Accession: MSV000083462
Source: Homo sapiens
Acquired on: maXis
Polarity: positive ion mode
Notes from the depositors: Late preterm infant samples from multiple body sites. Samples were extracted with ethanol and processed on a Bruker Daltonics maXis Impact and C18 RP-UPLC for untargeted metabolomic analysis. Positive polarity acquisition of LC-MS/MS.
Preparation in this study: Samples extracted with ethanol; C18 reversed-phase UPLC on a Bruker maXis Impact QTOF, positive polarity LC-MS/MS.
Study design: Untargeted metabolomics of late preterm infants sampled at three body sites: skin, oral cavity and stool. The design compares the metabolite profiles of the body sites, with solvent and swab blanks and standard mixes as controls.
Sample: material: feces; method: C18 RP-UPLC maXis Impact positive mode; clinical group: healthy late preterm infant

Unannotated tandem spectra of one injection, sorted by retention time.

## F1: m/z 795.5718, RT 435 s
89.0631=1, 133.0900=1, 177.1169=1, 792.6198=1, 793.5496=1, 795.5715=100

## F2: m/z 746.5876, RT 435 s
85.1042=12, 87.0474=6, 89.0630=46, 99.1193=6, 113.1362=7, 117.0953=9, 127.1512=7, 131.0755=5, 133.0906=100, 134.0937=10, 175.1010=7, 177.1181=57, 183.2185=7, 221.1463=14, 265.1740=9, 271.2722=7, 309.1994=6, 315.3003=9, 547.3545=7, 729.5594=27, 730.5632=11, 746.5873=65

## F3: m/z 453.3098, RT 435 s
87.0470=6, 89.0627=17, 133.0905=19, 135.1177=3, 177.1171=12, 207.0629=5, 233.0786=5, 240.1202=3, 241.2251=6, 251.0891=10, 275.1173=3, 277.1068=10, 296.2014=3, 318.2175=4, 375.2148=3, 389.2685=4, 428.2872=4, 450.2992=67, 450.8020=46, 451.3091=21, 451.8062=5, 453.3094=100

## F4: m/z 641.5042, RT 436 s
71.0888=5, 85.1052=15, 87.0459=5, 89.0629=51, 99.1202=5, 111.1211=6, 113.1371=6, 117.0946=5, 127.1515=6, 131.0744=4, 133.0902=100, 134.0936=6, 175.1027=4, 177.1179=38, 221.1453=8, 261.2297=5, 305.2585=4, 310.2005=5, 315.3007=5, 459.2954=5, 597.4800=4, 639.4273=25

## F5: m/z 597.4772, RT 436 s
71.0888=6, 85.1047=17, 87.0471=7, 89.0630=60, 113.1347=6, 117.0952=7, 127.1524=6, 131.0757=9, 133.0903=100, 134.0939=9, 149.0639=18, 163.0807=13, 177.1181=38, 221.1464=6, 233.0871=21, 310.2013=6, 341.3168=5, 347.2212=5, 381.1084=20, 415.2678=5, 479.1827=12, 595.4039=40

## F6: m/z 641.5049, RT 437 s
85.1038=12, 89.0627=45, 99.1191=5, 111.1224=4, 117.0937=5, 127.1530=6, 131.0750=6, 133.0903=100, 134.0935=6, 149.0649=4, 175.1017=6, 177.1178=43, 221.1451=11, 227.2470=4, 265.1735=5, 271.2725=4, 309.2011=4, 310.2010=7, 384.2556=4, 459.2993=4, 638.4314=4, 639.4260=18

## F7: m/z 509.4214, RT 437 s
71.0892=19, 85.1038=29, 89.0631=78, 90.0669=7, 99.1198=6, 113.1360=6, 121.1051=6, 127.1536=6, 131.0724=8, 133.0905=93, 134.0934=8, 149.0654=7, 177.1180=27, 283.1840=7, 327.2105=11, 333.1990=7, 340.3055=14, 341.3181=13, 415.1942=6, 419.2408=6, 465.3966=6, 507.3448=100

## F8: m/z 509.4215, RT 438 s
71.0875=12, 83.0882=6, 85.1042=17, 89.0630=100, 90.0657=6, 95.0883=5, 107.0766=5, 111.1214=5, 131.0755=8, 133.0900=94, 134.0923=5, 177.1184=33, 221.1494=5, 274.1865=8, 283.1830=6, 296.2020=7, 327.2110=9, 333.1985=7, 340.3022=17, 341.3178=10, 465.3917=6, 507.3448=61

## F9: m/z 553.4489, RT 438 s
71.0880=9, 83.0899=4, 85.1044=23, 87.0469=5, 89.0625=77, 90.0661=5, 111.1196=5, 117.0957=5, 127.1515=8, 133.0896=100, 134.0934=9, 144.0807=5, 177.1180=45, 221.1450=8, 239.1578=5, 283.1832=5, 289.1683=5, 310.1994=5, 318.2173=7, 327.2122=7, 371.2367=9, 551.3735=27

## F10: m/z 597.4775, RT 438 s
71.0893=7, 85.1040=16, 89.0633=71, 99.1204=6, 113.1358=7, 117.0949=9, 127.1523=5, 131.0745=7, 133.0903=100, 134.0954=9, 177.1182=52, 178.1201=4, 221.1468=10, 271.2701=4, 310.2014=8, 340.2289=4, 341.3150=7, 347.2195=6, 362.2432=6, 371.2401=4, 415.2646=7, 595.4053=12

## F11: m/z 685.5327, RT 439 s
85.1050=11, 87.0477=9, 89.0626=57, 99.1197=5, 111.1205=7, 113.1367=5, 117.0950=8, 127.1520=6, 131.0736=4, 133.0904=100, 134.0931=6, 175.0999=5, 177.1180=49, 183.2172=6, 221.1465=14, 271.2747=7, 310.2018=6, 355.2943=7, 503.3263=5, 636.4283=7, 682.4614=6, 683.4664=8

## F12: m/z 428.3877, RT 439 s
83.0894=1, 95.0885=1, 97.1042=1, 309.2894=100, 310.2926=21, 311.2975=3, 428.3873=11
